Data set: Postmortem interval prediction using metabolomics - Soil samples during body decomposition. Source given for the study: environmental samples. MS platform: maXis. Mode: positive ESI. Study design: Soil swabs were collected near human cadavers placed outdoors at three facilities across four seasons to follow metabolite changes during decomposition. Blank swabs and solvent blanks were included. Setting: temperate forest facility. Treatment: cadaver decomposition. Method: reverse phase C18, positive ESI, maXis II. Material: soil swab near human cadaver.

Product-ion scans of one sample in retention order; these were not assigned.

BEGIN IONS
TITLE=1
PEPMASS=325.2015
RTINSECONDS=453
95.0840 45
97.0942 45
109.1034 63
116.0581 45
121.1028 72
127.1074 50
129.0904 54
133.1003 100
141.1250 49
161.1359 44
163.1139 44
167.1080 49
181.0749 41
189.1707 55
191.0953 60
197.1559 44
209.1940 48
219.2086 46
265.1251 50
276.1573 56
279.2168 93
279.2254 99
290.1624 41
291.2759 63
292.2504 46
293.2382 81
309.1998 42
323.2892 91
END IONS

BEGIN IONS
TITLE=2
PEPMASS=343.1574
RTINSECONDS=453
97.1066 6
105.0241 7
105.0372 15
106.0196 6
109.0937 9
119.0743 8
127.0770 4
155.1028 5
160.0439 5
160.0701 6
161.1344 5
163.0750 100
164.0634 6
165.1199 4
179.1407 5
217.1595 4
217.2037 3
218.1844 3
221.0939 4
227.1273 7
230.1329 5
249.1503 6
284.2496 5
291.1976 4
309.2172 4
323.2333 5
341.2963 5
END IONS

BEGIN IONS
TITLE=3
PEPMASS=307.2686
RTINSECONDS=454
79.0479 11
151.1100 16
165.0829 13
168.1423 11
173.1096 12
193.1191 8
209.1458 12
220.1123 14
264.2387 16
271.1738 11
279.2862 11
279.9188 12
289.1952 14
289.2889 15
291.1901 30
305.1420 13
305.2553 12
307.2711 100
END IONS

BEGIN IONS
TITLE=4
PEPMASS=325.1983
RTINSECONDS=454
97.0648 5
99.0735 6
109.1006 5
121.0945 5
123.0900 5
125.0939 5
139.1090 6
162.1051 5
163.1515 5
167.1057 6
169.1585 6
196.1268 5
198.1406 5
207.1746 7
214.1778 6
217.1908 5
227.1727 5
233.2337 5
275.1824 5
275.2318 6
279.2335 5
289.1670 5
291.2508 6
292.2103 5
293.2502 9
308.2833 5
309.2038 5
325.1997 100
END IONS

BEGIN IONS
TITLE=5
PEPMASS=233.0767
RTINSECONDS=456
135.1156 2
191.1727 7
217.1983 7
233.0794 100
END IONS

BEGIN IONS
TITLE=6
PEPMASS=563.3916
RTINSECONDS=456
124.0515 11
165.0882 15
181.0814 4
195.0879 3
207.1345 98
208.1309 12
249.1479 22
250.1567 5
251.1289 39
266.1482 27
267.0937 4
267.1575 38
268.1622 6
277.2114 4
281.1286 6
291.2008 6
298.1378 64
299.1300 7
319.2184 5
337.2357 6
365.2718 4
366.2729 4
377.2673 4
437.2893 4
560.3472 4
560.4097 16
561.3921 17
563.3940 100
END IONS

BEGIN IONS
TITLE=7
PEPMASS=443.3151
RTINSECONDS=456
93.0675 70
123.0461 31
130.0467 34
148.0618 31
149.1362 33
163.1461 44
165.0959 80
175.1487 48
177.0917 36
185.1010 34
205.1225 43
205.1828 43
219.1469 33
219.1745 33
235.1682 35
273.1319 31
315.0814 32
389.1627 47
406.3482 33
423.3601 33
424.3292 40
424.3736 50
425.3067 63
426.3113 40
427.3613 75
441.2722 42
441.3031 100
441.3794 64
END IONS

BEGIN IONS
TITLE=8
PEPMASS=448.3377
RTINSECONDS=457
95.0878 5
121.1013 3
123.0787 3
125.0956 3
131.0955 3
165.0932 3
166.1027 4
166.1194 3
171.1274 2
172.1454 3
197.1371 3
199.0831 3
208.0991 3
237.2207 3
255.1653 3
263.1208 3
302.1907 3
303.2218 6
346.2015 3
429.3704 4
431.3580 4
433.3113 6
445.3283 3
445.3518 3
446.2235 6
446.3337 5
446.3755 4
448.3348 100
END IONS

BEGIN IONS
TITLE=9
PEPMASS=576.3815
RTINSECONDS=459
99.0451 13
111.0813 19
123.1064 10
163.0782 10
177.1627 10
216.9849 20
249.1515 13
261.1062 11
261.2096 10
262.9931 21
267.1282 10
282.2440 10
293.2119 20
295.2368 11
337.1009 27
365.1282 15
384.3132 10
387.3096 13
411.2919 100
412.2207 12
412.3045 39
505.2581 13
556.3890 10
557.4603 15
573.3743 13
573.4120 12
574.3969 20
574.4407 14
END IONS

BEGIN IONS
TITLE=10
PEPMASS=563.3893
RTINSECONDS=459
124.0457 7
165.0859 13
207.0658 5
207.1032 21
207.1349 87
208.1398 11
238.1193 4
249.1453 18
251.1246 23
252.1262 4
266.1459 12
267.1554 45
268.1615 7
281.1349 5
298.1374 47
299.1381 7
300.1394 3
337.2281 3
338.2396 3
395.2430 5
409.2575 5
561.3678 5
561.4143 5
563.3889 100
END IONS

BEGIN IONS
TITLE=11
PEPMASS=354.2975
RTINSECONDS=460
95.0872 7
123.1252 8
137.1288 12
138.1023 11
153.0777 7
161.1198 12
163.1232 7
196.1252 10
245.2150 10
246.2214 8
263.2411 13
266.0145 6
275.2413 9
277.2146 8
280.2655 14
310.3544 7
312.2779 22
313.2419 7
313.2993 10
314.2938 10
319.3036 7
322.2660 8
333.2765 8
335.2711 7
349.3298 8
352.1805 10
352.2505 12
354.2978 100
END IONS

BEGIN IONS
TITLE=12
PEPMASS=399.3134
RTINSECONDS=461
86.0959 21
95.0514 11
95.0836 23
97.0628 14
125.0594 44
126.0647 14
131.0847 11
132.1055 20
143.0724 49
146.1030 12
165.1330 11
171.1112 12
186.1368 13
187.1128 11
191.0941 27
193.1174 11
239.2371 61
243.1601 21
245.1716 11
267.2142 12
351.3508 10
381.2819 35
382.2942 10
382.3205 11
383.3299 20
397.3179 35
397.3581 18
399.3081 100
END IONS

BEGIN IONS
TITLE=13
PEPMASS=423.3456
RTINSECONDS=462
151.0741 10
163.0750 9
165.0903 15
177.0930 11
179.1010 9
180.9908 12
181.0855 7
187.1043 9
201.1637 8
205.1238 8
209.1110 7
211.2095 5
237.0538 11
251.1622 8
265.1794 8
266.1892 5
279.1947 16
307.2113 5
310.2633 6
349.1844 5
367.1821 7
374.2758 6
404.3494 6
405.3363 13
406.3555 7
407.3543 5
408.3526 7
421.2914 100
END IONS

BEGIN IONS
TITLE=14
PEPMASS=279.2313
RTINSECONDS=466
80.0625 15
92.0630 17
95.0824 21
113.0994 18
137.1266 18
147.0904 16
149.0203 18
153.1268 16
161.1275 14
165.0859 11
165.1215 21
179.1447 25
179.1678 18
191.1544 18
196.2118 13
204.0943 15
207.1512 20
217.1924 20
218.1018 11
223.1597 14
233.2211 12
245.1697 15
245.2262 23
261.2006 18
261.2390 20
263.2161 29
263.2396 21
279.2279 100
END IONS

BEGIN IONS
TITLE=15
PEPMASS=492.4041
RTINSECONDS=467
93.0703 7
125.0891 7
149.1337 7
157.1080 7
161.1376 6
164.0842 7
173.1359 6
179.1456 17
192.1335 15
193.1199 13
193.1391 10
210.1470 34
210.1848 13
211.0847 7
211.1475 10
236.2206 6
259.1974 6
277.2210 14
311.1362 7
349.1864 6
453.2792 6
456.3894 9
474.3498 8
476.3710 6
489.3540 9
490.3243 9
490.3864 11
492.4059 100
END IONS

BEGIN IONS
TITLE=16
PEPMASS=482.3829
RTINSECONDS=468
168.1028 4
173.1145 4
310.2743 4
348.2749 5
366.2997 100
367.3028 28
368.3013 6
384.3226 4
464.3729 11
465.3529 5
482.3783 6
END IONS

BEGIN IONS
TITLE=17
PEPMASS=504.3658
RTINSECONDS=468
109.1017 9
143.1106 7
175.1550 10
194.1434 6
203.1528 7
214.1307 6
227.1198 9
236.1422 8
251.1300 8
310.2693 8
317.2246 6
319.2053 9
363.2758 10
375.2358 6
388.1735 7
388.2828 53
389.2870 15
390.2854 8
395.2513 7
406.2888 8
460.3595 12
460.3921 10
461.3017 9
461.3669 10
486.3653 8
502.3687 6
502.4274 13
504.3640 100
END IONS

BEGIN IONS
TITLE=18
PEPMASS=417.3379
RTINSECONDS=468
79.0558 43
95.0878 26
119.0779 45
123.1142 28
125.1228 29
131.0319 31
161.1350 32
163.0873 27
163.1447 31
197.1059 31
201.1346 28
214.1698 30
219.1425 27
259.2491 29
279.2179 27
287.1858 36
301.2063 34
305.2433 34
321.1685 32
361.3625 27
381.3087 32
383.3196 30
399.2463 32
399.2996 29
399.3409 100
400.3405 58
401.3086 47
415.3053 57
END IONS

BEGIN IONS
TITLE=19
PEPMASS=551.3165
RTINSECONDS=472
119.0843 12
137.1324 13
149.0630 13
167.0509 11
171.1336 12
189.1649 13
191.1552 13
232.2101 14
249.1120 12
251.1933 16
254.1082 12
269.1878 12
269.2438 12
280.2221 13
282.2120 14
297.2348 12
299.2701 15
313.1362 13
337.1155 16
378.1443 12
381.1890 13
387.3337 12
548.3344 15
548.3928 13
548.4500 18
549.3214 29
549.3805 100
551.3168 98
END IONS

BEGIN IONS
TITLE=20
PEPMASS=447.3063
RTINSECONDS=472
122.9898 6
167.0693 13
168.0361 6
168.1422 7
180.0679 8
193.0814 6
203.9615 6
220.9791 5
245.1102 5
275.1922 12
287.2693 6
303.1549 6
303.2267 100
304.2069 10
304.2309 25
305.2208 6
325.2493 5
333.1061 7
381.2813 6
392.3553 7
401.2639 6
427.3328 7
430.3510 7
445.1136 6
445.2377 52
445.2843 10
445.3247 10
445.3613 6
END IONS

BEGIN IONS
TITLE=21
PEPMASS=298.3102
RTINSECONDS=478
97.1261 21
110.1067 77
111.0833 60
111.1178 66
126.1329 52
133.1001 44
141.1294 62
153.1190 61
167.0763 50
168.1346 69
171.1409 47
173.1305 46
174.1288 40
190.0999 34
193.1592 38
201.1389 51
210.1383 15
219.1994 51
237.2385 33
257.1872 37
261.2627 36
278.2216 52
279.1926 57
279.2361 72
279.2693 100
280.2287 21
280.9609 20
END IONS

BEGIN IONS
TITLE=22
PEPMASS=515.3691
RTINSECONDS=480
153.0430 2
169.0993 3
173.1207 2
199.1550 2
209.0800 2
224.0926 2
227.1043 3
233.1137 2
244.9615 3
279.2016 2
283.2667 2
298.2224 2
305.1530 2
319.2223 3
320.2239 2
357.0778 2
385.2285 2
443.3036 2
457.2128 2
459.3237 2
475.3202 2
494.4215 2
512.3820 3
512.5343 3
513.3255 13
513.4129 2
513.5259 4
515.3704 100
END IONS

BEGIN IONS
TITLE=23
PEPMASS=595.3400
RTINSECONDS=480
95.0880 11
141.0982 6
154.1226 9
172.1253 6
182.1571 5
209.1532 7
223.2147 7
264.1813 5
276.2141 5
277.1969 8
279.2295 5
281.1438 8
293.2066 8
294.2346 12
363.2723 8
371.2083 5
465.2020 6
537.2347 12
537.2690 10
576.4843 11
577.4408 7
579.3506 6
592.4477 6
592.5143 5
593.2103 6
593.3254 100
593.4761 10
595.3446 57
END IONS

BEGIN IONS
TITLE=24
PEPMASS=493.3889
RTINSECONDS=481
97.0955 10
123.1099 10
127.1136 10
137.0668 11
153.1224 16
161.1369 26
163.0768 12
163.1372 10
180.1450 10
181.1119 10
183.1376 33
197.1375 11
221.1178 24
222.1033 11
223.1518 10
251.2072 10
263.2212 12
277.1996 13
279.1937 14
279.2312 99
280.2348 29
292.2245 10
297.2462 26
339.2129 10
475.3689 11
476.3710 13
491.3948 13
493.3817 100
END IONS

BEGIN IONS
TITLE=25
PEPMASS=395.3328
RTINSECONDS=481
111.1168 20
112.0767 16
114.0871 19
121.0982 19
137.0919 26
147.1181 21
161.1331 16
177.1324 16
189.1193 15
199.1424 20
233.2214 18
237.1610 41
237.2039 25
245.1747 20
249.1333 17
253.1804 39
254.1826 20
259.1776 17
270.1739 16
295.2159 28
302.2909 20
307.2615 23
375.2513 19
375.3091 100
376.3114 78
377.3071 39
379.3285 45
393.3488 28
END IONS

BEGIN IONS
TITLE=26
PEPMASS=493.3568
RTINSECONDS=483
91.0577 20
121.0579 24
135.1103 18
137.1181 24
145.0979 20
149.0617 36
151.0679 18
161.1328 21
167.1458 18
183.1404 20
198.1244 19
213.1151 22
221.1186 30
231.9511 19
233.2204 30
238.1848 20
269.2119 18
279.2291 100
279.2896 19
280.2415 37
297.2525 32
298.2469 21
317.1889 20
451.3060 19
477.3862 24
490.3819 29
491.3322 24
491.3718 48
END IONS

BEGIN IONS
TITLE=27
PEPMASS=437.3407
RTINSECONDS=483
123.1133 2
141.0964 1
154.0960 2
154.1187 10
155.1299 2
160.1220 2
173.1328 2
189.1213 2
195.1053 2
195.1228 2
204.0979 2
208.1595 1
213.1243 2
215.1493 2
231.1375 2
267.1429 1
279.2337 3
293.2519 1
363.2708 2
389.2663 2
389.3627 2
418.3661 9
419.3396 6
420.2372 2
435.2626 2
435.3272 2
435.3791 2
437.3388 100
END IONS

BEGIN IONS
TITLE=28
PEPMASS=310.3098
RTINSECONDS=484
107.0773 6
110.1015 2
128.1046 2
143.1239 2
158.1086 3
170.1505 3
181.0105 4
182.1177 4
184.1665 11
187.1133 4
189.1057 5
194.1240 3
198.1122 1
205.1194 4
226.2069 1
232.1828 3
235.1331 3
238.1597 3
240.2217 4
247.2094 4
256.2547 5
256.2920 2
271.2661 2
275.1996 7
288.9828 1
291.1914 3
292.1669 3
310.3115 100
END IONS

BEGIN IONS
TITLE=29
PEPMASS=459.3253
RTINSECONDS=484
104.9826 3
109.1063 3
133.1014 3
134.1003 2
161.1339 3
178.9934 4
179.1405 3
181.0542 3
193.1585 2
196.1015 3
206.1992 3
219.1394 3
241.1891 3
248.1221 4
264.2267 2
275.2088 5
303.2298 11
309.2884 3
326.3012 3
410.4119 3
429.2476 3
429.2894 3
439.3652 3
441.3732 3
444.3786 3
457.3521 5
457.3801 3
459.3212 100
END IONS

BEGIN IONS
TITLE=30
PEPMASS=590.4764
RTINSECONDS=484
119.0845 3
192.1375 13
193.1259 4
207.1958 3
237.1502 3
272.2013 19
273.1974 3
279.2268 4
290.2122 38
291.2155 7
292.2333 4
293.2130 7
295.2110 3
298.1333 6
308.2211 32
309.2209 5
319.2335 3
346.2954 3
402.3763 11
420.3719 3
420.4060 3
492.3953 3
572.4459 5
587.3913 3
587.4354 4
588.4283 4
588.4821 3
590.4697 100
END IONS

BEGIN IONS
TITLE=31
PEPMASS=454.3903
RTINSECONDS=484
81.0726 18
95.0783 18
97.0883 26
122.1119 19
127.0974 22
131.0869 18
143.0596 23
143.0999 23
143.1426 21
177.1552 29
191.1087 17
197.1577 18
243.1881 22
252.1021 17
265.1972 17
265.2523 100
266.2575 31
279.2242 19
292.2420 27
292.2674 54
307.2108 27
328.2343 20
409.3591 27
417.3340 18
434.3726 21
436.3886 50
437.3739 44
452.4124 24
END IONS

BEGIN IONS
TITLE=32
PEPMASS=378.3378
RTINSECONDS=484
96.0795 2
98.0404 6
123.0935 5
155.0819 4
165.1604 7
169.1298 6
177.0999 5
195.1165 4
198.0912 5
221.1296 3
225.1744 5
248.1203 6
252.1836 6
283.2463 5
321.3300 14
336.7223 2
358.2228 3
359.3253 3
362.3388 5
376.2594 6
376.3041 4
378.3356 100
END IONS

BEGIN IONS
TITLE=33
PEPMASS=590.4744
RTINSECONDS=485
177.1649 6
192.1310 10
207.1396 6
210.1464 4
250.1908 5
251.1231 5
257.0280 11
267.1522 5
272.1992 11
280.2309 5
290.1773 7
290.2125 31
291.1870 11
291.2229 6
298.1394 6
308.1879 5
308.2271 33
309.2301 5
319.2207 6
402.3738 6
533.4049 5
570.4568 5
575.4911 6
587.3922 7
587.4319 9
588.4341 8
588.4711 5
590.4775 100
END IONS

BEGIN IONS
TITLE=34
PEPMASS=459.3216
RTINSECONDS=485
111.1237 8
137.0891 7
152.1343 9
161.0733 9
166.0743 7
167.1166 7
173.0991 7
174.0791 8
175.1445 14
188.1071 8
189.1601 8
192.1128 6
205.1051 7
243.2258 9
249.1850 7
273.1898 7
275.2054 8
287.2026 8
382.2878 7
383.3120 8
413.3126 8
421.3497 7
439.3610 22
440.3598 9
456.3333 12
457.3398 19
457.3662 30
459.3217 100
END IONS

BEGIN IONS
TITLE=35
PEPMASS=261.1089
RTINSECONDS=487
220.0723 5
261.1069 100
END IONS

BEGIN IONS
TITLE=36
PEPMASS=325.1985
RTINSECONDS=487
99.0795 69
110.0720 100
149.0978 32
150.0524 80
165.1093 32
181.1084 15
191.1408 64
213.1590 64
224.7410 85
244.0575 54
255.2150 69
267.1204 95
269.1326 50
275.7779 30
289.0175 34
309.2014 23
END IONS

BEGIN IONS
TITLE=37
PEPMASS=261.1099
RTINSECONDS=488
260.9621 7
261.0496 5
261.1114 100
261.2486 7
END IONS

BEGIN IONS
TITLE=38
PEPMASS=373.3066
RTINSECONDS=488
93.0662 9
135.1220 17
149.0730 7
165.1699 6
173.1074 7
183.1029 4
204.1770 6
206.1196 4
214.1863 4
247.2091 6
247.2370 28
248.2480 5
249.2198 7
251.9566 3
270.1496 8
283.2696 4
295.1761 7
308.2596 5
371.2796 9
371.3154 9
373.3043 100
END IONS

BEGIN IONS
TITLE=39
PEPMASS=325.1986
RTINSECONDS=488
123.1087 8
133.1088 5
153.1284 6
157.1256 10
197.1113 14
217.1476 14
219.1334 12
236.2840 6
247.2486 14
256.1066 11
256.2520 11
265.2346 5
265.7054 3
279.1904 11
283.2564 12
284.0422 9
285.1281 11
285.2774 28
285.3446 6
286.2680 6
289.2551 5
307.1669 7
323.2322 8
325.1964 100
END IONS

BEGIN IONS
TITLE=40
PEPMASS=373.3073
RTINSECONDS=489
95.0849 15
105.0571 12
123.1138 19
135.1194 9
149.0636 13
169.1110 11
171.1206 16
175.1075 18
191.1665 6
221.1357 20
223.1089 16
232.0701 12
233.0775 19
247.2360 22
247.2847 4
265.2518 14
269.2134 13
285.0081 29
335.3146 10
356.0813 10
361.1080 7
371.2667 13
371.3031 24
373.3056 100
END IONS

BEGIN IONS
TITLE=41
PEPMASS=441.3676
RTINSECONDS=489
111.1166 11
125.0741 14
141.1294 11
147.1122 11
153.1535 12
153.9225 11
155.0947 20
162.0780 10
175.1469 13
177.1663 11
180.1012 12
189.1628 12
219.2085 9
235.1692 11
270.0061 11
287.2254 12
293.2846 10
333.2065 10
395.3273 14
405.3159 11
412.3337 10
422.3517 10
423.3649 13
425.3307 11
439.2664 14
439.3391 28
439.3760 13
441.3662 100
END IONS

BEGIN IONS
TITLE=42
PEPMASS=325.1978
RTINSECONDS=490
97.1053 19
98.1132 10
107.0845 15
111.1146 17
125.1341 10
136.9826 12
172.1743 19
205.1401 16
211.1474 11
213.1787 12
241.2009 14
249.1195 16
256.1483 12
256.2325 36
256.2589 100
257.2338 16
257.2435 20
257.2708 26
259.7883 12
267.2593 24
284.2422 14
285.2782 32
293.2833 16
303.2948 12
307.2288 12
307.2639 10
323.2769 12
323.3605 12
END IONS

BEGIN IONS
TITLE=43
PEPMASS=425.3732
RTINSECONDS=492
95.0854 30
109.0999 20
135.1024 23
161.1219 22
177.1609 19
179.1444 24
180.9896 38
182.1591 20
191.1809 22
203.1756 19
205.2000 42
207.1760 21
215.1866 33
217.1962 59
231.2101 31
237.0550 27
243.1951 18
247.2148 20
255.2073 31
265.2519 22
285.2395 17
301.2504 18
315.2690 19
367.1907 33
407.3489 17
408.3789 35
423.3399 31
425.3692 100
END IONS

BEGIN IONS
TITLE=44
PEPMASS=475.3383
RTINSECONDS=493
93.0700 8
96.0429 8
123.1209 11
202.0779 9
213.1039 7
230.1779 10
231.1366 8
245.2306 9
264.2341 9
277.2078 9
284.0858 7
299.2280 10
303.1894 10
303.2286 100
327.2147 9
329.2255 8
331.1873 8
331.2330 18
331.2595 41
332.2590 20
343.2047 9
362.2568 7
437.2920 13
440.3334 11
441.3797 8
459.3872 9
473.2964 8
473.3761 9
END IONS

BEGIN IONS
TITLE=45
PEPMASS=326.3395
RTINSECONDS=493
90.1254 1
97.1026 1
98.1010 1
125.1352 1
129.1030 1
130.0944 1
158.1511 1
165.1093 1
175.1202 1
183.8368 1
186.1812 1
191.1449 1
201.1277 1
209.1582 1
237.1400 1
256.2602 11
257.2588 1
266.2428 1
269.1206 1
275.2752 1
281.2139 1
285.2801 1
286.0059 1
307.1668 1
307.2547 1
309.2648 1
324.3174 2
326.3404 100
END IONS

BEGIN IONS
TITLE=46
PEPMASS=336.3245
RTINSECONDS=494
98.0469 3
99.0796 3
114.1379 5
126.0895 4
140.1090 5
154.1236 3
168.1414 3
170.1594 2
224.1984 3
227.1464 2
231.1553 5
255.1696 4
271.1898 4
281.2346 2
299.1522 3
317.2873 2
334.2461 3
336.3236 100
END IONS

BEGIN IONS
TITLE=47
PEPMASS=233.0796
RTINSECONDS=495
232.1481 8
233.0275 10
233.0754 100
233.2313 15
END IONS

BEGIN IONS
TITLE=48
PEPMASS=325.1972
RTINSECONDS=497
159.1105 16
186.1510 19
196.1829 17
210.1189 14
213.8876 5
225.1478 12
256.2464 23
309.1972 17
309.3052 14
323.2223 23
325.1951 100
END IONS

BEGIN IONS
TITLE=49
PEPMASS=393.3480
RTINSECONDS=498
97.0798 18
109.1014 24
131.0923 31
169.0961 29
177.1451 22
185.1012 27
185.1337 25
201.1664 42
203.1552 27
211.1468 17
226.1640 26
233.1288 20
239.1845 17
245.2106 17
252.1761 27
265.2632 34
267.1783 48
271.1794 17
275.2757 23
295.1942 24
309.2545 31
327.3066 19
375.2974 22
377.3152 18
391.3023 46
391.3286 31
391.3803 18
393.3520 100
END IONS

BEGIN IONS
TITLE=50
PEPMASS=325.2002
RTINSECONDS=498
95.0898 7
109.0073 9
131.0701 9
149.0672 14
153.0799 14
173.1374 12
186.1417 9
191.1505 8
256.2655 20
271.1659 6
287.1755 7
306.1922 11
309.2212 7
325.1996 100
END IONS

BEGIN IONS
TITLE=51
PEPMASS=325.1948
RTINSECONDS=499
97.1066 13
111.0746 6
151.1086 13
167.1248 10
181.1404 12
198.1302 11
213.0551 13
240.1183 19
243.2124 8
247.2442 15
251.1654 9
251.2239 10
256.2641 14
265.2617 11
269.0781 15
270.2488 11
273.1674 11
277.7973 5
283.2011 7
283.2697 7
287.2398 11
307.2431 10
307.2972 11
323.3264 9
325.1942 100
END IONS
